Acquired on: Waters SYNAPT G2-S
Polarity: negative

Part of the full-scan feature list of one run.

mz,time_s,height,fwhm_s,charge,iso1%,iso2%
171.006,41,9.6e2,7,-,-,-
355.086,41,9.5e2,7,-,-,-
267.071,41,8.4e2,5,-,-,-
132.030,41,7.5e2,4,-,-,-
190.018,41,7.2e2,8,-,-,-
143.046,41,4.6e2,4,-,-,-
486.142,42,3.9e3,3,-,-,-
144.030,42,2.3e3,5,-,-,-
225.051,42,1.2e3,4,-,-,-
648.193,42,1.1e3,5,-,-,-
304.032,42,1.1e3,4,-,-,-
242.078,42,8.7e2,4,-,-,-
240.018,42,7.0e2,7,-,-,-
211.001,42,6.7e2,5,-,-,-
298.022,42,6.3e2,4,-,-,-
673.226,42,6.1e2,4,-,-,-
289.068,42,5.6e2,4,-,-,-
876.301,42,5.6e2,6,-,-,-
187.109,42,5.3e2,6,-,-,-
265.055,42,5.1e2,6,-,-,-
111.020,43,2.9e3,6,-,-,-
146.046,43,2.4e3,5,-,-,-
241.978,43,1.6e3,4,-,-,-
106.981,43,1.4e3,6,-,-,-
194.997,43,1.4e3,5,-,-,-
119.035,43,1.2e3,9,-,-,-
163.061,43,1.1e3,7,-,-,-
116.035,43,9.5e2,5,-,-,-
243.017,43,8.6e2,7,-,-,-
314.018,43,7.4e2,5,-,-,-
291.065,43,7.1e2,7,-,-,-
102.056,43,5.9e2,7,-,-,-
182.994,43,5.8e2,8,-,-,-
159.030,44,3.1e3,10,-,-,-
258.024,44,3.0e3,4,-,-,-
158.046,44,2.2e3,7,-,-,-
272.992,44,1.9e3,6,-,-,-
337.075,44,1.5e3,5,-,-,-
487.129,44,9.5e2,6,-,-,-
192.069,44,8.3e2,4,-,-,-
